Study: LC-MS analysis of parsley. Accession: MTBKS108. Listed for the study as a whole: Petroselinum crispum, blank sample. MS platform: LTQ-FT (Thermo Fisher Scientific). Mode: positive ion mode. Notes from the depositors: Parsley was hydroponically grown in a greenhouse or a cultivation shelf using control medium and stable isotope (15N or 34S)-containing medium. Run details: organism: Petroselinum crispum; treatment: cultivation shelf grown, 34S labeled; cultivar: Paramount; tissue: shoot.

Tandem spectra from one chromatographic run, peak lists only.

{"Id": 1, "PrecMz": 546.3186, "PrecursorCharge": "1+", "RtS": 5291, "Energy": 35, "ions": [[319.3096, 3], [405.3344, 100], [528.5214, 10]]}

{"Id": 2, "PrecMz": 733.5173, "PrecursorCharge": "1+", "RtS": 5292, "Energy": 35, "ions": [[221.1317, 35], [232.9974, 9], [235.0471, 16], [249.1104, 14], [269.1338, 10], [273.2185, 14], [286.6874, 10], [291.0934, 12], [297.2380, 9], [299.1514, 9], [305.2829, 14], [323.1926, 10], [325.2865, 34], [327.2760, 14], [331.2923, 11], [333.1273, 15], [335.3350, 15], [341.1486, 13], [351.3574, 15], [353.2874, 42], [381.4539, 21], [383.3350, 17], [385.3264, 13], [391.4180, 10], [491.3141, 11], [507.4073, 13], [513.3627, 29], [519.5131, 26], [525.5585, 92], [529.3907, 13], [599.4822, 50], [619.4025, 10], [641.5060, 59], [687.4902, 10], [697.6317, 24], [715.6552, 100]]}

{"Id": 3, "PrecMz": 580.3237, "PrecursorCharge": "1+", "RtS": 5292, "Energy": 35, "ions": [[213.0288, 6], [269.1662, 27], [287.3091, 85], [312.3098, 48], [341.2875, 100], [392.3568, 25], [410.1444, 76], [439.3109, 35], [463.5658, 8], [464.2720, 15], [482.2023, 25], [561.5233, 10], [562.3488, 12]]}

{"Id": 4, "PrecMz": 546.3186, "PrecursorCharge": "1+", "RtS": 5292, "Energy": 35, "ions": [[319.2934, 4], [405.3271, 100], [406.3764, 90], [448.4005, 4], [528.3940, 18], [529.4068, 14]]}

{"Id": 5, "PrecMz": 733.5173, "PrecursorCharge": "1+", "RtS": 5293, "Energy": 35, "ions": [[214.9100, 9], [221.2126, 39], [222.1215, 11], [236.8361, 15], [289.1885, 14], [291.3203, 21], [297.2753, 13], [305.3360, 12], [307.2177, 10], [315.7875, 9], [325.3672, 36], [343.2461, 13], [345.2860, 11], [353.4082, 28], [354.2458, 10], [365.3450, 12], [367.3367, 14], [381.3585, 22], [383.4019, 30], [421.3466, 11], [499.4528, 10], [507.4254, 10], [513.4776, 21], [525.3630, 37], [526.3649, 28], [581.5826, 11], [599.4990, 26], [600.5357, 23], [624.6503, 12], [641.5656, 46], [642.4092, 21], [677.4933, 15], [697.6720, 16], [698.6788, 11], [715.5173, 100], [716.6922, 100]]}

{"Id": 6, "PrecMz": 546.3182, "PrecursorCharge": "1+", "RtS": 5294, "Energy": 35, "ions": [[319.2612, 3], [405.3277, 100], [528.4219, 12]]}

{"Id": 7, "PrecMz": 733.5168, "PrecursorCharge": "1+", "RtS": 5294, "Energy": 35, "ions": [[221.1074, 37], [225.2289, 11], [235.1703, 12], [237.1008, 8], [251.1966, 10], [253.1058, 8], [261.1879, 10], [291.1942, 19], [303.3224, 11], [307.2779, 16], [323.3431, 9], [325.2076, 30], [327.3643, 14], [341.3860, 8], [351.3332, 14], [352.7203, 13], [353.3689, 37], [367.3831, 13], [373.3219, 9], [381.3041, 18], [383.3552, 23], [397.3698, 9], [433.5100, 12], [489.3282, 9], [497.3593, 11], [499.5136, 9], [507.3823, 13], [513.3903, 23], [519.3658, 19], [521.5880, 10], [525.3518, 57], [580.3839, 12], [599.5176, 56], [641.5092, 52], [697.7091, 16], [715.5084, 100]]}

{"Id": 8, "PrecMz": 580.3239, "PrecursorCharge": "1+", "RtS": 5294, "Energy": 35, "ions": [[213.1427, 5], [267.0843, 3], [269.3030, 26], [287.1878, 83], [312.3003, 37], [341.2943, 100], [392.3400, 16], [410.2833, 57], [439.3322, 30], [446.4161, 6], [463.7563, 4], [464.3901, 13], [482.1317, 25], [561.9492, 11]]}

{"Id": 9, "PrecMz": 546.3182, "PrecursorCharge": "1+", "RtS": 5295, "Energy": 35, "ions": [[319.3005, 3], [337.3536, 3], [387.4236, 3], [388.4426, 3], [405.3408, 100], [406.3680, 80], [448.3347, 5], [503.3192, 4], [528.4059, 18], [529.3416, 14]]}

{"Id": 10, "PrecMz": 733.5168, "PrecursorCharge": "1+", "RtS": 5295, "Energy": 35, "ions": [[207.1861, 9], [215.1063, 12], [221.0940, 18], [223.0876, 10], [232.9913, 10], [235.2046, 12], [247.1193, 11], [250.2854, 12], [251.1151, 9], [261.2119, 12], [265.1809, 9], [277.2526, 11], [291.3601, 16], [293.1431, 11], [305.3027, 12], [307.1990, 10], [325.3008, 37], [327.3307, 14], [335.2722, 16], [351.3024, 14], [353.3994, 40], [365.2866, 12], [379.2733, 10], [381.3033, 14], [383.3523, 29], [513.5778, 13], [525.4648, 43], [526.4806, 34], [553.5342, 9], [599.5036, 34], [641.4150, 36], [642.5664, 21], [660.4449, 13], [698.6354, 11], [715.5829, 100], [716.6994, 51]]}

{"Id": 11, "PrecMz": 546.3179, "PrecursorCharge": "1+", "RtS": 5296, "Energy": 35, "ions": [[405.3484, 100], [503.3193, 4], [528.3017, 11]]}

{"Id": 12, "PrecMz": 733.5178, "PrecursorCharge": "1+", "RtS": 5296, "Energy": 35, "ions": [[221.1480, 26], [223.2259, 10], [225.1555, 13], [239.2247, 14], [249.3089, 16], [261.1990, 23], [263.1980, 12], [286.2454, 12], [287.1965, 16], [289.1440, 23], [291.1200, 17], [307.3039, 13], [313.3302, 12], [325.3116, 43], [327.2665, 17], [329.2233, 14], [335.1831, 13], [351.3802, 28], [353.3264, 69], [363.3345, 15], [381.3465, 33], [383.2670, 34], [507.4555, 22], [513.4846, 34], [519.3710, 15], [525.4603, 82], [547.0433, 13], [580.4530, 14], [599.4434, 49], [641.5721, 53], [659.1821, 15], [673.7725, 11], [687.6303, 13], [697.5294, 21], [714.8627, 32], [715.6113, 100]]}

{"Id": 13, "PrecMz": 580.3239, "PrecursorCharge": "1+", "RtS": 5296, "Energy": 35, "ions": [[213.1648, 4], [269.2540, 28], [287.2790, 81], [312.3322, 32], [341.2899, 100], [392.3152, 19], [410.2193, 56], [439.3670, 32], [446.3011, 8], [464.3056, 12], [482.3163, 21], [544.3353, 4], [552.5734, 3], [561.5385, 10], [562.4543, 10]]}

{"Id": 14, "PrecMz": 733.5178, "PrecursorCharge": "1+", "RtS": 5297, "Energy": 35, "ions": [[214.9651, 13], [221.1474, 19], [222.0550, 17], [236.2751, 12], [251.1342, 15], [253.1455, 14], [286.1423, 13], [287.3145, 21], [291.2857, 17], [299.1782, 21], [323.3895, 13], [325.4005, 25], [326.7739, 13], [337.3798, 15], [345.4272, 12], [349.1159, 12], [351.3026, 16], [352.8367, 17], [353.4385, 24], [354.3653, 24], [363.1859, 29], [381.3623, 59], [383.1182, 44], [421.3856, 23], [513.5797, 26], [525.4011, 46], [526.5226, 51], [549.4869, 13], [572.5469, 12], [579.5089, 18], [580.4601, 12], [599.5081, 33], [641.5584, 52], [642.6387, 19], [715.5172, 74], [716.6262, 100]]}

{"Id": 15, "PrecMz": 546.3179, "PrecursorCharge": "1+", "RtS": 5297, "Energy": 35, "ions": [[319.3063, 4], [405.3666, 100], [406.3674, 84], [448.3982, 4], [449.4474, 4], [528.3489, 18], [529.4845, 14]]}

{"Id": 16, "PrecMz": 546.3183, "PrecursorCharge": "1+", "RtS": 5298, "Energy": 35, "ions": [[405.3613, 100], [528.4059, 10]]}

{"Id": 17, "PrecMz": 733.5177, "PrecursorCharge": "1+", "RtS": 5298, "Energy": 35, "ions": [[221.0143, 42], [235.1654, 29], [239.0256, 25], [261.3124, 29], [289.2103, 20], [291.3161, 29], [307.2787, 18], [323.0908, 16], [325.2072, 35], [327.2332, 17], [337.2614, 23], [351.3239, 18], [353.2494, 72], [363.2654, 40], [381.3120, 17], [383.3868, 50], [385.2909, 14], [433.4454, 25], [441.5251, 17], [451.3045, 13], [471.5022, 16], [499.4491, 14], [507.2678, 21], [513.3591, 35], [519.4935, 26], [525.4694, 84], [533.3975, 18], [599.4954, 72], [623.3547, 14], [641.5132, 65], [659.4706, 15], [673.6389, 14], [687.4440, 13], [697.5475, 32], [715.0649, 33], [715.7236, 100]]}

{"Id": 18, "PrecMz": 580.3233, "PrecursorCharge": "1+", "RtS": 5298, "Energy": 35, "ions": [[213.1072, 7], [269.2560, 29], [287.2855, 72], [312.3162, 33], [335.3713, 3], [341.3109, 100], [392.3221, 29], [410.1635, 62], [417.1326, 5], [439.2422, 37], [446.3576, 7], [464.2121, 18], [482.2026, 36], [519.3361, 4], [521.3408, 4], [534.6779, 3], [537.3150, 5], [561.5749, 17], [562.4987, 7], [563.4642, 3]]}

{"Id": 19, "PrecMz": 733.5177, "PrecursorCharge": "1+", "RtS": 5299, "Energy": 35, "ions": [[207.2473, 11], [221.2358, 34], [223.2320, 12], [227.0717, 13], [239.2270, 12], [287.0924, 21], [291.2460, 33], [300.7016, 11], [312.3312, 10], [323.1965, 22], [325.2802, 30], [326.3408, 14], [327.2878, 37], [351.2959, 15], [353.3709, 52], [354.2706, 18], [365.2479, 10], [381.3824, 39], [382.2545, 11], [385.3400, 14], [387.4427, 10], [478.3707, 14], [505.5458, 13], [507.4636, 23], [513.4987, 40], [525.4630, 32], [526.5095, 46], [552.5043, 14], [553.4689, 10], [562.3923, 11], [599.4437, 22], [641.0828, 20], [641.7582, 28], [642.5792, 25], [715.5601, 94], [716.6000, 100]]}

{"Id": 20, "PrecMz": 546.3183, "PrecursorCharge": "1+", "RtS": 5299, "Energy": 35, "ions": [[380.2596, 3], [388.3281, 3], [405.3159, 84], [406.3686, 100], [448.4264, 4], [449.4280, 4], [528.3906, 14], [529.4099, 16]]}

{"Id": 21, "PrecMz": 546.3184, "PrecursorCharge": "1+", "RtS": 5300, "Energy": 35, "ions": [[380.2829, 4], [405.3329, 100], [528.3884, 11]]}

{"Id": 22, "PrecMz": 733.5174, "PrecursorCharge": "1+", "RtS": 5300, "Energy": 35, "ions": [[207.2503, 13], [215.0680, 12], [221.1788, 41], [235.0776, 30], [249.2710, 9], [259.1991, 12], [261.1905, 10], [263.3324, 13], [291.3109, 16], [301.3192, 9], [327.3286, 15], [350.9894, 11], [353.3055, 46], [379.3636, 10], [381.1717, 27], [383.3049, 16], [421.4368, 14], [433.2589, 15], [447.4637, 12], [477.8594, 10], [507.4897, 24], [513.4221, 26], [519.4191, 11], [525.5609, 58], [527.6457, 10], [541.1011, 9], [549.4069, 11], [553.4425, 20], [580.5084, 11], [595.6776, 10], [599.4659, 41], [623.4196, 13], [641.3599, 36], [697.3733, 12], [715.0986, 40], [715.7416, 100]]}

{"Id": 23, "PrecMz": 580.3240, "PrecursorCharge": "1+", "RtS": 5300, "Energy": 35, "ions": [[213.2172, 4], [267.1721, 8], [269.1634, 27], [287.3056, 84], [312.2462, 36], [341.2406, 100], [391.7959, 6], [392.4181, 20], [410.1851, 81], [439.3824, 35], [446.3018, 10], [463.7747, 8], [464.4480, 14], [482.2823, 37], [519.2203, 3], [537.4185, 6], [561.4225, 11], [562.4437, 14]]}

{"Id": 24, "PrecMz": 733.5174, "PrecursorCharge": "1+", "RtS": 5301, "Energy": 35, "ions": [[221.1518, 38], [225.1401, 16], [235.1288, 23], [239.2799, 15], [255.1486, 18], [275.2152, 13], [291.2123, 42], [307.3323, 13], [317.3867, 16], [325.3821, 61], [327.4031, 35], [337.3171, 13], [344.6981, 15], [351.3973, 15], [353.3859, 45], [354.3834, 28], [364.9892, 22], [381.4216, 27], [383.2877, 21], [385.3792, 13], [391.3151, 12], [392.3443, 12], [432.9310, 13], [434.5190, 15], [505.3405, 12], [507.3350, 18], [513.3958, 37], [525.4296, 37], [526.6588, 14], [599.3700, 39], [600.5460, 19], [641.5300, 36], [642.5898, 22], [697.4459, 14], [715.6330, 100], [716.5665, 63]]}

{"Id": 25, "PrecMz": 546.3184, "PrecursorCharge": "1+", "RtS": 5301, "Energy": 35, "ions": [[337.1851, 3], [380.3121, 4], [405.3342, 100], [406.3619, 81], [448.5029, 4], [449.4620, 3], [504.2345, 4], [528.4152, 18], [529.3815, 14]]}

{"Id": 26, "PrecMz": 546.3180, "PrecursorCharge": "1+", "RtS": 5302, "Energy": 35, "ions": [[319.3798, 3], [405.3848, 100], [528.2672, 13]]}

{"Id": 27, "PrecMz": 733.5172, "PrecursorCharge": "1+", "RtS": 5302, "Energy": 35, "ions": [[211.0669, 11], [221.2061, 30], [223.2069, 16], [233.1663, 11], [235.2493, 12], [241.2148, 13], [261.1255, 15], [269.2196, 12], [291.2400, 23], [307.2029, 10], [319.1870, 9], [325.3821, 39], [349.4075, 20], [351.3099, 15], [353.3143, 35], [361.2924, 15], [381.2637, 25], [433.4659, 9], [441.4573, 11], [462.1118, 13], [483.3962, 9], [507.4186, 13], [513.5629, 20], [519.5312, 9], [525.3997, 76], [540.6281, 12], [599.4786, 62], [621.5600, 9], [641.4958, 31], [659.1894, 10], [675.4606, 10], [677.3538, 13], [697.5590, 20], [700.9885, 10], [711.4393, 10], [715.4621, 100]]}

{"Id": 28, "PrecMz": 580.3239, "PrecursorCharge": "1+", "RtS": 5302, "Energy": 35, "ions": [[213.0579, 3], [269.2388, 19], [287.2694, 90], [312.2427, 42], [341.3224, 100], [392.2905, 22], [410.2598, 68], [439.4053, 26], [446.2453, 8], [464.0878, 16], [482.1482, 35], [537.2939, 8], [561.4360, 11], [562.3602, 12], [563.2661, 7]]}

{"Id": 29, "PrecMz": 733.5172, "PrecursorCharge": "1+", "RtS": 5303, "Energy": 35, "ions": [[221.1684, 62], [223.1210, 14], [225.1809, 17], [239.2556, 13], [249.1808, 14], [251.1277, 12], [261.1472, 25], [267.2429, 17], [287.2809, 29], [288.3106, 14], [291.3362, 35], [325.3277, 34], [327.3734, 14], [351.2526, 18], [353.3845, 51], [376.6693, 14], [381.2570, 17], [383.3663, 32], [384.3646, 12], [433.3367, 17], [465.4734, 11], [507.7254, 24], [508.5792, 26], [513.4782, 41], [525.4708, 55], [526.6016, 24], [548.4728, 13], [599.5336, 40], [600.4384, 22], [622.5801, 12], [641.5886, 20], [642.6860, 24], [697.4998, 32], [715.5383, 80], [716.5195, 100], [718.4109, 13]]}

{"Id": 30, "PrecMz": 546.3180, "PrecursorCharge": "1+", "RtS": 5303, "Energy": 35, "ions": [[338.3354, 3], [405.3817, 57], [406.3792, 100], [528.3661, 11], [529.4476, 20]]}
